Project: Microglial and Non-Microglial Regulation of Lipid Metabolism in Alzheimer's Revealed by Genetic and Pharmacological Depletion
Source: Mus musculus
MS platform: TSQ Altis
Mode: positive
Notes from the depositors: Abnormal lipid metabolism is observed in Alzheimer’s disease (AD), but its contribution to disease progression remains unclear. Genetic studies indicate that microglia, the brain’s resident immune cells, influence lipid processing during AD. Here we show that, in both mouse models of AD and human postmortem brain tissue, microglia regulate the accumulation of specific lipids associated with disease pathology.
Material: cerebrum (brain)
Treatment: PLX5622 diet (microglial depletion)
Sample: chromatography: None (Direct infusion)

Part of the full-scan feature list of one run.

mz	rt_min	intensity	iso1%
828.8	1.55	3.7e5	-
688.8	1.55	2.9e5	-
937.5	1.55	2.8e5	-
954.5	1.55	2.6e5	84
943.2	1.55	2.4e5	-
707.2	1.55	2.3e5	-
876.9	1.55	2.2e5	-
927.5	1.55	2.2e5	-
616.5	1.55	2.1e5	-
923.5	1.55	2.1e5	-
948.7	1.55	2.0e5	-
615.7	1.55	1.8e5	-
659.8	1.55	1.8e5	-
602.2	1.55	1.7e5	-
822.6	1.56	7.5e5	-
826.6	1.56	4.1e5	-
949.6	1.56	2.6e5	-
972.9	1.56	2.5e5	-
909.5	1.56	2.5e5	-
902.6	1.56	2.3e5	-
981.6	1.56	2.3e5	-
884.8	1.56	2.3e5	-
957.6	1.56	2.3e5	-
948.1	1.56	2.1e5	-
960.5	1.56	2.0e5	-
619.4	1.56	1.8e5	-
671.0	1.56	1.7e5	-
607.3	1.56	1.5e5	-
620.4	1.56	1.5e5	-
884.1	1.56	1.5e5	-
902.1	1.56	1.4e5	-
914.6	1.58	3.5e5	-
690.6	1.58	3.2e5	-
886.9	1.58	2.4e5	-
983.1	1.58	2.0e5	-
935.6	1.58	1.9e5	-
617.4	1.58	1.9e5	-
925.8	1.58	1.8e5	-
649.1	1.58	1.6e5	-
979.6	1.59	2.0e5	-
993.8	1.59	2.0e5	-
882.2	1.59	2.0e5	-
923.2	1.60	1.6e5	-
720.8	1.62	3.0e5	-
984.6	1.62	2.4e5	-
928.2	1.62	2.1e5	-
877.4	1.62	2.0e5	-
730.8	1.63	4.1e5	-
720.4	1.63	3.0e5	-
890.1	1.63	2.2e5	-
746.4	1.64	1.0e6	-
913.2	1.64	3.3e5	-
964.6	1.64	2.6e5	-
846.9	1.64	2.5e5	-
995.7	1.64	2.5e5	72
901.1	1.64	2.4e5	-
662.6	1.64	2.3e5	-
929.5	1.64	2.3e5	-
910.9	1.64	2.2e5	-
909.1	1.64	1.9e5	-
644.0	1.64	1.5e5	-
895.8	1.66	3.1e5	-
824.9	1.66	2.3e5	-
989.2	1.66	2.2e5	-
705.9	1.66	1.9e5	-
657.0	1.66	1.7e5	-
875.1	1.67	2.2e5	-
924.0	1.67	2.1e5	-
618.1	1.67	1.6e5	-
658.9	1.67	1.6e5	-
613.9	1.67	1.4e5	-
620.1	1.67	1.4e5	-
878.7	1.68	2.6e5	-
885.3	1.68	2.5e5	-
906.3	1.68	2.2e5	-
888.8	1.68	2.2e5	-
973.9	1.68	2.0e5	-
905.3	1.68	1.7e5	-
995.0	1.70	3.0e5	-
985.0	1.70	2.6e5	-
967.2	1.70	2.5e5	-
941.5	1.70	2.4e5	-
932.6	1.70	2.4e5	-
966.0	1.70	2.0e5	-
881.0	1.70	1.8e5	-
871.1	1.71	2.7e5	-
621.2	1.71	2.7e5	-
605.2	1.71	2.6e5	-
968.2	1.71	2.4e5	-
946.5	1.71	2.2e5	-
936.2	1.71	2.1e5	-
691.8	1.71	2.0e5	-
938.2	1.71	2.0e5	-
975.5	1.71	2.0e5	-
728.9	1.72	2.7e5	-
961.0	1.72	2.1e5	-
988.3	1.72	2.1e5	-
953.8	1.72	2.0e5	-
976.5	1.72	2.0e5	-
866.9	1.72	2.0e5	-
869.7	1.74	3.1e5	-
902.9	1.74	2.4e5	-
889.1	1.74	2.3e5	-
959.1	1.74	2.3e5	-
888.4	1.74	2.2e5	-
670.2	1.74	1.2e5	-
903.8	1.75	2.4e5	-
666.8	1.75	2.3e5	-
893.1	1.75	2.3e5	-
962.7	1.75	2.3e5	-
987.8	1.75	2.3e5	-
939.7	1.75	2.0e5	-
917.1	1.76	2.0e5	-
664.9	1.76	1.5e5	-
636.8	1.76	1.2e5	-
675.5	1.78	6.6e5	-
927.7	1.78	2.5e5	-
875.5	1.78	2.4e5	-
994.5	1.78	2.0e5	-
657.2	1.78	1.6e5	-
710.3	1.79	8.8e5	-
690.3	1.79	3.1e5	-
891.5	1.79	2.9e5	-
688.6	1.79	2.8e5	-
603.1	1.79	2.6e5	-
924.5	1.79	2.5e5	-
949.3	1.79	1.6e5	-
896.7	1.80	3.4e5	-
986.2	1.80	2.2e5	-
935.6	1.80	2.2e5	-
921.6	1.80	2.2e5	-
874.2	1.80	2.1e5	-
671.9	1.80	1.5e5	-
689.9	1.82	2.9e5	-
957.6	1.82	2.8e5	-
640.7	1.82	2.6e5	-
615.3	1.82	2.5e5	-
880.2	1.82	2.2e5	-
883.8	1.82	2.2e5	-
826.8	1.83	3.9e5	-
602.5	1.83	3.0e5	-
926.9	1.83	2.4e5	-
947.2	1.83	1.6e5	-
660.7	1.83	1.6e5	-
678.9	1.83	1.3e5	-
668.1	1.84	2.7e5	-
689.5	1.84	2.5e5	-
671.5	1.84	1.9e5	-
749.1	1.86	9.5e5	-
674.9	1.86	5.1e5	-
688.2	1.86	2.4e5	-
917.5	1.86	2.3e5	-
863.9	1.86	2.2e5	-
919.9	1.86	2.0e5	-
608.7	1.86	1.1e5	-
961.5	1.87	2.6e5	-
975.4	1.87	1.9e5	-
985.1	1.88	2.5e5	-
613.0	1.88	2.0e5	-
632.1	1.88	1.4e5	-
886.0	1.90	1.6e5	-
882.9	1.91	2.2e5	-
903.0	1.91	1.2e5	-
704.2	1.92	4.3e5	-
954.9	1.92	1.9e5	-
894.1	1.94	1.8e5	-
